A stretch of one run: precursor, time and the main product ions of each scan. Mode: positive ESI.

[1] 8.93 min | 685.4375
strong (>30%): 685.437
weak (<5%): 519.253

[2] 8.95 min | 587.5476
strong (>30%): 587.548
medium (5-30%): 104.957 186.972 519.255 520.258 585.530
weak (<5%): 123.006 123.083 155.989 172.951 252.954 268.984 514.459

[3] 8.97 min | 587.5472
strong (>30%): 587.548
medium (5-30%): 104.955 318.909 519.257 520.261 585.531
weak (<5%): 162.021 172.954 175.009 176.041 186.967 235.966 254.965 514.460 529.887 565.908

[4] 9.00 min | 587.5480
strong (>30%): 587.547
medium (5-30%): 104.958 186.971 519.258 520.266 585.528
weak (<5%): 132.956 172.952 176.038 176.994 184.864 254.964 514.459 521.262 584.525

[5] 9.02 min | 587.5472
strong (>30%): 587.547
medium (5-30%): 186.971 519.258 520.261 585.531
weak (<5%): 104.956 148.897 172.955 176.041 254.964 276.893 318.906 436.971 448.415 514.463 584.522

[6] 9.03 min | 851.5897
strong (>30%): 685.439 686.438
medium (5-30%): 104.955 454.959 493.665 670.974 687.445 840.081 840.329 840.587 840.833 841.087 847.845 851.592
weak (<5%): 488.657 513.012 612.411 757.535 795.542 815.550 845.077 848.990

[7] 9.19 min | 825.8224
strong (>30%): 825.821
medium (5-30%): 435.276 496.832 532.020 545.363 685.427 782.297 782.538 822.564
weak (<5%): 228.964 686.439 699.489 822.214 822.898

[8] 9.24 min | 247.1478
strong (>30%): 124.054
medium (5-30%): 107.025 148.058 165.088 184.863
weak (<5%): 80.906 83.021 125.057 189.090

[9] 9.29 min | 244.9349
strong (>30%): 124.054
medium (5-30%): 80.907 104.955 107.025 148.057 165.085 184.863
weak (<5%): 82.904 125.057

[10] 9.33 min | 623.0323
strong (>30%): 186.970 228.963 540.003
medium (5-30%): 64.934 104.956 172.953 188.944 214.946 229.965 240.947 254.965 268.981 392.980 393.962 413.967 455.980 475.990 477.985 558.013 623.033
weak (<5%): 230.936 457.975

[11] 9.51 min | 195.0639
strong (>30%): 132.926 138.035 150.940
medium (5-30%): 70.915 72.895 90.909 110.036 111.949 114.913 116.938 123.010 142.924 148.940 149.943 155.946 168.954 173.959 195.065
weak (<5%): 113.916 130.931 131.930 152.942

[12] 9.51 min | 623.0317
strong (>30%): 477.984 540.004 558.015 623.031
medium (5-30%): 269.920 289.927 331.941 351.949 393.962 413.970 415.965 455.982 457.976 475.990 541.006
weak (<5%): 287.933 290.911 291.923 333.939 353.946 371.957 395.960

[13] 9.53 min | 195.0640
strong (>30%): 132.927 150.940
medium (5-30%): 70.916 72.895 90.909 110.036 111.949 114.913 130.930 138.035 142.923 148.943 155.945 168.953 173.958 195.064
weak (<5%): 116.938 129.963 131.930 149.942

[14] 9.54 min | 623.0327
strong (>30%): 477.984 540.003 558.015 623.032
medium (5-30%): 289.928 331.942 351.949 393.962 395.957 413.969 415.964 455.982 457.977 475.988 541.010
weak (<5%): 269.919 274.915 287.933 290.912 311.933 333.938 353.944

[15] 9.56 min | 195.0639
strong (>30%): 132.927 150.940
medium (5-30%): 70.915 72.895 90.909 110.036 111.950 114.913 116.938 130.931 138.035 142.923 148.942 155.946 168.952 173.959 195.064
weak (<5%): 88.929 123.009 129.962

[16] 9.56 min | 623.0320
strong (>30%): 477.984 540.003 558.015 623.031
medium (5-30%): 289.928 331.942 333.936 351.948 393.961 413.969 415.965 455.981 457.978 475.988 541.005
weak (<5%): 269.921 290.913 291.923 329.945 353.945 395.957 478.985

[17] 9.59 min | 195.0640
strong (>30%): 72.895 132.927 150.940
medium (5-30%): 70.915 90.909 110.036 111.950 114.914 130.931 138.035 142.924 148.944 155.945 168.952 173.958 195.064
weak (<5%): 88.929 100.907 123.009 129.963

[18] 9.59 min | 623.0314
strong (>30%): 477.984 540.004 558.014 623.031
medium (5-30%): 125.959 289.928 291.923 331.942 351.949 353.944 373.956 393.961 413.969 415.964 455.982 457.978 475.988 541.006
weak (<5%): 269.921 290.912 329.946 333.935

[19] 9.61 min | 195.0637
strong (>30%): 72.895 132.927 138.035 150.940
medium (5-30%): 70.915 90.909 110.037 111.950 114.913 130.932 142.924 148.944 155.946 168.953 173.959 195.064
weak (<5%): 88.929 123.009 129.962

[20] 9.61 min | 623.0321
strong (>30%): 477.985 540.003 558.014 623.032
medium (5-30%): 289.927 290.912 331.942 351.949 373.954 393.962 413.969 415.965 455.983 457.978 475.988 541.006
weak (<5%): 125.959 269.920 333.937 353.947 395.959 559.018

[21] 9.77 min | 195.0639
strong (>30%): 72.895 132.927 138.035 150.940
medium (5-30%): 70.915 83.021 90.909 109.003 110.036 111.949 114.913 123.009 130.931 142.923 148.943 155.945 168.953 173.958 195.063
weak (<5%): 129.964 154.045

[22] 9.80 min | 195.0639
strong (>30%): 132.926 138.035 150.940
medium (5-30%): 70.915 72.895 83.020 90.909 110.036 111.950 114.913 123.010 130.931 142.924 155.946 168.953 173.958 195.064
weak (<5%): 98.022 109.005 139.038 148.944 154.045

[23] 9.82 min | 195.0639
strong (>30%): 132.927 138.035 150.940
medium (5-30%): 70.915 72.895 83.020 90.909 109.004 110.036 111.950 114.913 123.009 130.931 142.923 155.945 168.952 173.958 195.064
weak (<5%): 70.022 139.039 148.944 154.044

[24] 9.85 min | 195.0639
strong (>30%): 132.927 138.035 150.939
medium (5-30%): 70.915 72.895 83.020 90.909 109.003 110.036 111.949 114.913 123.009 142.923 155.945 168.953 195.064
weak (<5%): 98.022 130.931 139.039 148.945 154.044 173.959

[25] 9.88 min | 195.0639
strong (>30%): 132.927 138.035 150.940
medium (5-30%): 70.915 72.895 83.020 90.909 110.036 111.949 114.913 123.010 142.923 168.953 195.063
weak (<5%): 98.022 109.004 130.930 139.037 148.943 154.043 155.945 173.958

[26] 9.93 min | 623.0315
strong (>30%): 477.985 540.003 558.015 623.031
medium (5-30%): 287.932 289.927 329.945 331.942 351.949 393.961 413.969 415.966 455.981 457.977 475.989 541.006
weak (<5%): 125.959 269.921 290.912 291.924 353.945 395.958

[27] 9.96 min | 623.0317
strong (>30%): 477.984 540.004 558.015 623.032
medium (5-30%): 287.933 289.928 290.912 291.923 329.945 331.942 333.938 351.949 353.945 393.963 395.958 413.969 415.964 455.982 457.977 475.989 541.006
weak (<5%): 269.921

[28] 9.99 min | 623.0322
strong (>30%): 477.985 540.003 558.015 623.032
medium (5-30%): 289.928 331.942 351.950 393.962 413.970 415.965 455.982 457.977 475.989 541.006
weak (<5%): 269.920 287.933 290.913 329.946 333.937 353.944 373.954 395.958

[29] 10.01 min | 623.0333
strong (>30%): 477.986 540.005 558.016 623.033
medium (5-30%): 269.922 289.930 290.912 291.925 331.942 351.949 353.945 393.963 413.970 415.966 455.983 457.980 475.990 541.007
weak (<5%): 287.934 329.947 373.954 395.958

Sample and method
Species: Paenibacillus
Acquired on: impact HD
Material: bacterial culture extract
Time: 96 h
Medium: Nutrient Broth
Study: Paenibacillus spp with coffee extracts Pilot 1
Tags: Paenibacillus, Coffee
